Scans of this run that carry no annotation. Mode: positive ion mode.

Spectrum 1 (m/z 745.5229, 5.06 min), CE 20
{"mz": [87.079, 89.060, 101.060, 103.075, 117.091, 133.086, 147.100, 177.111, 191.126, 301.117], "ab": [17.2, 100.0, 16.9, 41.8, 18.5, 64.9, 47.8, 30.9, 26.5, 17.9]}

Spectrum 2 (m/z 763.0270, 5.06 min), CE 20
{"mz": [89.060, 103.075, 117.090, 129.091, 133.085, 147.101, 177.110, 184.072, 191.127, 760.592], "ab": [100.0, 60.4, 21.8, 25.9, 82.0, 49.8, 22.5, 27.5, 39.5, 34.2]}

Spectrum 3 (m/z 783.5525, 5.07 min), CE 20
{"mz": [87.044, 87.080, 89.060, 101.060, 103.075, 117.091, 133.086, 147.101, 177.111, 184.072], "ab": [24.3, 23.9, 100.0, 19.2, 54.9, 23.3, 63.6, 39.3, 28.6, 50.6]}

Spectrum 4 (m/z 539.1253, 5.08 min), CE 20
{"mz": [538.387, 539.111], "ab": [2.0, 100.0]}

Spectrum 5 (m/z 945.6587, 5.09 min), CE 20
{"mz": [496.340, 497.343, 498.346], "ab": [100.0, 27.4, 4.3]}

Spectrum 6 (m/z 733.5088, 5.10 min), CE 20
{"mz": [89.059, 101.060, 103.075, 133.085, 147.101, 177.110, 191.127, 205.143, 301.117, 583.257], "ab": [100.0, 21.1, 53.9, 66.2, 30.9, 17.2, 28.8, 20.5, 60.9, 33.6]}

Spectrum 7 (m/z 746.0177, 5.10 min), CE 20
{"mz": [87.043, 87.081, 89.060, 101.096, 103.075, 133.086, 147.102, 177.111, 191.127, 301.118], "ab": [17.0, 17.9, 100.0, 16.9, 54.5, 70.8, 27.1, 27.6, 30.5, 46.0]}

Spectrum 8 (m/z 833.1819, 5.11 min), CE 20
{"mz": [87.043, 89.059, 103.075, 133.086, 147.100, 159.136, 177.111, 191.127, 301.117, 524.373], "ab": [25.5, 100.0, 44.5, 69.1, 44.7, 26.3, 37.6, 29.3, 43.0, 46.0]}

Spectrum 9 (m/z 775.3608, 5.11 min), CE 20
{"mz": [87.081, 89.059, 103.075, 115.112, 133.085, 145.121, 147.100, 159.138, 177.110, 191.127], "ab": [26.7, 89.0, 63.1, 22.5, 100.0, 18.6, 50.4, 18.6, 28.4, 23.2]}

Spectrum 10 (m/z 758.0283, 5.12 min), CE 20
{"mz": [87.080, 89.060, 103.075, 131.106, 133.086, 147.101, 177.112, 184.073, 191.127, 301.118], "ab": [25.8, 100.0, 58.5, 19.8, 83.6, 50.3, 37.5, 90.1, 36.4, 27.0]}

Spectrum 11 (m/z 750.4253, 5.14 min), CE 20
{"mz": [87.080, 89.059, 103.075, 133.085, 147.101, 177.112, 191.126, 301.117, 302.121, 750.431], "ab": [9.8, 44.1, 21.3, 32.8, 14.2, 11.0, 12.9, 100.0, 17.4, 18.0]}

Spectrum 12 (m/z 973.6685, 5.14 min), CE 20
{"mz": [450.322, 496.340, 497.341, 520.338, 521.338, 522.355, 523.358, 524.372, 525.374, 526.378], "ab": [3.9, 21.5, 6.3, 5.3, 4.0, 47.9, 15.1, 100.0, 26.6, 5.8]}

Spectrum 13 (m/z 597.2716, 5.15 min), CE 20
{"mz": [299.138, 339.287, 341.305, 464.283, 465.286, 466.283, 482.293, 499.318, 500.305, 517.333], "ab": [11.5, 7.0, 8.5, 100.0, 26.9, 8.0, 18.5, 6.0, 11.2, 11.0]}

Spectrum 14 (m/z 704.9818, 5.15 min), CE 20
{"mz": [87.044, 89.059, 103.075, 117.091, 133.086, 145.120, 147.101, 177.111, 184.073, 191.128], "ab": [25.9, 84.9, 42.8, 17.1, 87.3, 18.9, 42.2, 31.1, 100.0, 26.7]}

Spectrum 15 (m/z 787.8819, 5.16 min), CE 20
{"mz": [89.059, 101.096, 103.075, 117.091, 133.085, 145.122, 147.101, 177.113, 184.072, 191.127], "ab": [100.0, 26.2, 57.7, 20.2, 73.8, 20.1, 42.2, 28.1, 35.3, 35.6]}

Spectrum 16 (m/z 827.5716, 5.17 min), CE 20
{"mz": [89.060, 103.075, 133.085, 147.101, 191.127, 301.117, 496.342, 524.372, 525.375, 583.256], "ab": [84.4, 51.9, 75.0, 32.6, 30.4, 100.0, 38.7, 98.1, 62.4, 41.5]}

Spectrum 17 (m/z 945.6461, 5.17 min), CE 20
{"mz": [496.339, 497.342, 498.345], "ab": [100.0, 28.9, 5.6]}

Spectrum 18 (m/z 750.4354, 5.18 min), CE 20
{"mz": [89.059, 101.061, 103.075, 133.085, 147.101, 191.127, 301.117, 302.121, 303.132, 750.434], "ab": [19.5, 7.1, 11.2, 19.1, 10.9, 8.5, 100.0, 19.8, 5.4, 15.4]}

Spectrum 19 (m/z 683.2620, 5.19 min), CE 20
{"mz": [89.060, 103.076, 133.086, 333.145, 461.158, 511.194, 529.208, 629.224, 663.455, 683.257], "ab": [56.4, 28.8, 34.3, 40.7, 27.5, 21.4, 36.1, 30.1, 20.8, 100.0]}

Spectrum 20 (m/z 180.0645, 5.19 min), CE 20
{"mz": [105.034], "ab": [100.0]}

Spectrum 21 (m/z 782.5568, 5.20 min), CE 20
{"mz": [87.080, 89.059, 103.075, 133.086, 147.101, 177.111, 184.073, 191.126, 333.143, 782.564], "ab": [27.6, 100.0, 48.0, 80.0, 46.0, 29.9, 66.4, 28.6, 39.5, 49.0]}

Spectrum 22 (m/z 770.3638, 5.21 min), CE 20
{"mz": [87.080, 89.060, 103.075, 133.085, 147.101, 177.112, 191.126, 301.118, 319.128, 583.256], "ab": [21.2, 100.0, 47.4, 78.8, 39.6, 33.2, 23.0, 38.7, 52.4, 56.1]}

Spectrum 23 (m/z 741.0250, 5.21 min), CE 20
{"mz": [73.028, 87.080, 89.059, 103.075, 133.085, 145.121, 147.101, 177.112, 191.126, 205.143], "ab": [16.8, 19.3, 100.0, 43.6, 83.6, 19.3, 33.9, 37.5, 35.8, 24.9]}

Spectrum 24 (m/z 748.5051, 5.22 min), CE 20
{"mz": [89.060, 103.075, 133.085, 147.101, 177.112, 191.126, 301.118, 302.121], "ab": [14.1, 8.5, 10.0, 7.1, 4.2, 3.7, 100.0, 15.2]}

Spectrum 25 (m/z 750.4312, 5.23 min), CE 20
{"mz": [89.059, 103.075, 133.085, 147.101, 191.126, 299.139, 301.118, 302.120, 303.127, 750.427], "ab": [16.0, 7.3, 9.2, 4.5, 4.0, 3.8, 100.0, 18.4, 4.1, 16.2]}

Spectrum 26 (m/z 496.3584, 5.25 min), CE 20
{"mz": [86.096, 104.107, 105.110, 184.072, 185.076, 478.330], "ab": [3.8, 73.8, 3.8, 100.0, 5.9, 6.6]}

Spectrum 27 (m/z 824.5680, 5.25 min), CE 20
{"mz": [89.060, 103.075, 133.085, 147.101, 191.126, 522.356, 523.358, 524.372, 525.371, 583.255], "ab": [57.0, 25.0, 55.8, 22.8, 17.4, 45.5, 23.5, 100.0, 27.2, 24.0]}

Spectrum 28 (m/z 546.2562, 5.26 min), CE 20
{"mz": [104.107, 184.071, 197.080, 335.185, 353.195, 414.299, 415.303, 432.308, 433.310, 544.341], "ab": [23.4, 24.6, 100.0, 26.3, 10.0, 67.0, 15.4, 19.9, 9.7, 34.9]}

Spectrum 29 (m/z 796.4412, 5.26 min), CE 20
{"mz": [89.059, 101.060, 103.075, 133.085, 147.101, 191.125, 351.155, 496.339, 497.342, 498.345], "ab": [21.5, 5.0, 11.6, 14.4, 7.9, 6.5, 5.6, 100.0, 29.5, 5.0]}

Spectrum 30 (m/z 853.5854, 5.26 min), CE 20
{"mz": [87.080, 89.059, 101.059, 103.075, 115.111, 133.085, 145.121, 147.100, 177.110, 191.128], "ab": [21.3, 100.0, 23.1, 30.7, 31.4, 60.4, 21.2, 34.0, 26.2, 20.8]}

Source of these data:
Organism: Homo sapiens
Mass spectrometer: Bruker Impact II QqTOF
Study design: Serum metabolomics of adults with NAFLD-related cirrhosis, grouped as compensated or decompensated at baseline. The study asks whether serum metabolic signatures support gut microbial signatures of hepatic decompensation.
Sample: material: serum; clinical group: decompensated NAFLD-related cirrhosis; method: HILIC; SeQuant ZIC-pHILIC Column; Bruker Impact II QqTOF; chromatography: HILIC; SeQuant ZIC-pHILIC Column
Study: Cirrhosis-related metabolomics study
